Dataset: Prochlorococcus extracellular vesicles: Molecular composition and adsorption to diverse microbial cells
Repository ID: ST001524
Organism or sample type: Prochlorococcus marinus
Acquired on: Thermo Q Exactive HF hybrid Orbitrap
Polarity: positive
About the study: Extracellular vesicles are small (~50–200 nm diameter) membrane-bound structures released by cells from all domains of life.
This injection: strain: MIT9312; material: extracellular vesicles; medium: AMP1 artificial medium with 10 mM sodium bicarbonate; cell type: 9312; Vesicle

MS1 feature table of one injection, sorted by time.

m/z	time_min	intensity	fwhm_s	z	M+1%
470.921	19.47	4.3e4	14	-	-
163.123	19.47	4.2e4	26	-	-
223.977	19.51	3.8e4	44	-	-
107.061	19.52	4.2e4	30	-	-
364.943	19.52	3.9e4	38	-	-
443.913	19.54	5.9e4	285	-	-
384.927	19.54	5.3e4	36	-	-
698.736	19.54	4.1e4	21	-	-
506.899	19.54	3.9e4	27	-	-
444.910	19.57	5.3e4	240	-	-
222.018	19.57	4.4e4	72	-	-
207.073	19.57	4.1e4	54	-	-
167.013	19.58	2.1e5	385	-	-
113.046	19.58	4.4e4	49	-	-
527.883	19.58	4.0e4	9	-	-
165.030	19.58	3.8e4	25	-	-
458.889	19.60	7.7e4	134	-	-
356.279	19.60	4.3e4	70	-	-
183.088	19.60	4.3e4	13	-	-
208.133	19.60	3.8e4	10	-	-
578.835	19.62	4.2e4	48	-	-
635.785	19.73	5.3e4	104	-	-
339.345	19.73	4.8e4	57	-	-
209.052	19.76	3.9e4	5	-	-
556.853	19.79	8.0e4	173	-	-
356.941	19.82	1.2e5	280	-	-
562.858	19.84	7.2e4	130	-	-
506.898	19.84	4.5e4	18	-	-
187.098	19.85	6.7e4	161	-	-
86.084	19.85	5.4e4	34	-	-
386.950	19.88	1.1e5	302	-	-
521.845	19.88	5.7e4	160	-	-
245.186	19.88	5.1e4	107	-	-
437.908	19.88	4.1e4	19	-	-
384.953	19.90	3.7e5	357	-	-
142.119	19.90	5.1e4	9	-	-
328.978	19.90	4.1e4	8	-	-
165.077	19.91	6.5e4	25	-	-
167.047	19.91	5.4e4	381	-	-
505.901	19.91	4.8e4	90	-	-
621.806	19.91	3.9e4	37	-	-
249.185	19.91	3.8e4	33	-	-
442.912	19.93	1.9e5	214	-	-
384.928	19.95	4.2e4	8	-	-
318.994	19.98	4.4e4	34	-	-
313.143	19.99	4.6e4	88	-	-
278.972	20.02	3.9e4	5	-	-
197.103	20.04	4.7e4	10	-	-
438.864	20.04	4.4e4	31	-	-
101.108	20.06	3.9e4	11	-	-
598.828	20.09	6.1e4	170	-	-
160.133	20.09	4.4e4	77	-	-
169.072	20.09	3.9e4	28	-	-
299.949	20.09	3.8e4	20	-	-
135.067	20.12	1.4e5	430	-	-
164.093	20.12	7.6e4	14	-	-
129.070	20.13	5.2e4	208	-	-
147.113	20.13	4.9e4	129	-	-
619.808	20.15	8.0e4	126	-	-
158.096	20.15	4.3e4	27	-	-
104.090	20.17	4.5e4	12	-	-
212.074	20.17	4.4e4	17	-	-
388.254	20.17	4.4e4	28	-	-
447.949	20.17	4.2e4	24	-	-
95.050	20.17	4.0e4	30	-	-
541.877	20.18	5.1e4	147	-	-
162.103	20.18	4.7e4	47	-	-
597.827	20.20	1.6e5	154	-	-
344.228	20.20	5.0e4	30	-	-
300.201	20.20	4.8e4	7	-	-
224.012	20.20	3.8e4	11	-	-
542.875	20.24	4.7e4	108	-	-
167.082	20.24	4.1e4	7	-	-
165.064	20.28	1.6e5	13	-	-
172.133	20.28	3.9e4	36	-	-
187.126	20.32	3.9e4	22	-	-
114.103	20.34	1.6e5	4	-	-
304.175	20.34	8.3e4	501	-	-
280.984	20.34	4.2e4	38	-	-
599.825	20.35	7.5e4	146	-	-
717.774	20.35	4.3e4	49	-	-
557.854	20.38	3.9e4	8	-	-
163.123	20.40	4.1e4	47	-	-
158.096	20.42	3.9e4	20	-	-
184.030	20.42	3.9e4	57	-	-
190.050	20.43	5.0e4	78	-	-
171.088	20.43	4.2e4	75	-	-
154.072	20.43	4.0e4	17	-	-
167.082	20.43	3.8e4	14	-	-
474.824	20.45	3.9e4	28	-	-
284.988	20.48	4.5e4	5	-	-
128.954	20.51	1.4e5	5	-	-
164.930	20.51	5.7e4	11	-	-
142.119	20.51	4.3e4	29	-	-
277.968	20.53	4.2e4	38	-	-
206.007	20.54	3.8e4	9	-	-
246.038	20.56	4.1e4	14	-	-
84.012	20.60	4.2e4	72	-	-
271.283	20.60	3.8e4	40	-	-
437.909	20.67	4.0e4	40	-	-
128.118	20.68	2.6e5	4	-	-
154.072	20.68	3.8e4	35	-	-
225.196	20.68	3.8e4	7	-	-
86.080	20.70	5.8e4	8	-	-
790.709	20.71	6.7e4	112	-	-
698.745	20.71	5.7e4	15	-	-
678.761	20.71	4.5e4	40	-	-
172.133	20.71	4.1e4	18	-	-
359.931	20.73	2.4e5	148	-	-
339.345	20.73	4.4e4	9	-	-
438.905	20.73	4.1e4	41	-	-
103.131	20.75	4.2e4	8	-	-
167.061	20.75	3.8e4	20	-	-
796.712	20.76	6.6e4	141	-	-
87.092	20.78	5.0e5	16	-	-
153.113	20.78	3.3e5	4	-	-
130.098	20.78	2.6e5	5	-	-
168.113	20.78	2.4e5	6	-	-
157.108	20.78	1.8e5	4	-	-
156.113	20.78	1.7e5	5	-	-
146.092	20.78	1.7e5	4	-	-
184.108	20.78	1.7e5	5	-	-
128.071	20.78	1.5e5	4	-	-
182.092	20.78	1.5e5	20	-	-
169.108	20.78	1.4e5	5	-	-
157.097	20.78	1.3e5	4	-	-
159.113	20.78	1.2e5	7	-	-
113.108	20.78	1.2e5	6	-	-
239.149	20.78	1.0e5	8	-	-
207.124	20.78	7.6e4	11	-	-
205.108	20.78	7.4e4	39	-	-
155.118	20.78	7.4e4	86	-	-
196.108	20.78	7.3e4	11	-	-
153.102	20.78	7.3e4	125	-	-
101.108	20.78	6.1e4	25	-	-
152.118	20.78	6.1e4	8	-	-
209.103	20.78	6.0e4	26	-	-
155.129	20.78	5.8e4	10	-	-
118.061	20.78	5.2e4	54	-	-
174.087	20.78	5.0e4	20	-	-
180.077	20.78	4.9e4	30	-	-
170.118	20.78	4.7e4	6	-	-
146.081	20.78	4.6e4	11	-	-
159.066	20.78	4.5e4	23	-	-
122.097	20.81	4.1e4	51	-	-
212.164	20.82	5.0e4	45	-	-
538.164	20.82	4.0e4	19	-	-
118.065	20.84	3.6e5	284	-	-
84.056	20.84	2.0e5	343	-	-
96.056	20.84	2.0e5	427	-	-
210.058	20.84	7.1e4	133	-	-
100.076	20.86	2.2e5	608	-	-
215.093	20.86	1.7e5	176	-	-
112.062	20.86	7.8e4	40	-	-
117.070	20.86	5.5e4	314	-	-
279.159	20.86	4.1e4	14	-	-
95.050	20.86	4.0e4	9	-	-
850.734	20.86	4.0e4	10	-	-
244.263	20.86	4.0e4	40	-	-
142.086	20.87	4.1e4	59	-	-
121.076	20.87	4.0e4	70	-	-
242.000	20.87	3.9e4	18	-	-
99.092	20.89	1.0e5	415	-	-
93.022	20.89	5.9e4	343	-	-
711.781	20.89	4.8e4	128	-	-
162.103	20.89	4.5e4	42	-	-
797.709	20.89	3.9e4	10	-	-
104.090	20.90	6.5e4	20	-	-
167.061	20.92	4.0e4	4	-	-
105.074	20.92	3.9e4	40	-	-
158.027	20.94	5.4e4	119	-	-
210.072	20.94	4.2e4	46	-	-
225.196	20.94	4.0e4	19	-	-
497.867	20.94	3.9e4	44	-	-
495.856	20.94	3.9e4	12	-	-
180.159	20.95	8.7e4	153	-	-
692.741	20.95	4.6e4	51	-	-
141.000	20.95	3.8e4	18	-	-
231.116	20.97	2.4e5	97	-	-
164.093	20.97	8.1e4	59	-	-
444.910	20.97	4.5e4	10	-	-
379.905	20.97	4.0e4	29	-	-
142.119	20.97	3.8e4	20	-	-
102.092	20.98	6.8e4	423	-	-
178.109	21.00	4.5e4	149	-	-
717.774	21.00	3.9e4	31	-	-
88.051	21.01	2.4e5	442	-	-
339.345	21.01	4.6e4	8	-	-
158.096	21.01	4.0e4	41	-	-
198.185	21.03	6.8e4	235	-	-
776.729	21.03	6.7e4	127	-	-
125.090	21.03	6.2e4	483	-	-
610.184	21.03	5.3e4	146	-	-
313.143	21.03	4.5e4	36	-	-
163.123	21.03	4.1e4	46	-	-
119.090	21.05	3.6e5	754	-	-
499.863	21.05	2.9e5	182	-	-
128.118	21.05	1.9e5	4	-	-
130.061	21.05	1.4e5	249	-	-
456.841	21.05	8.8e4	100	-	-
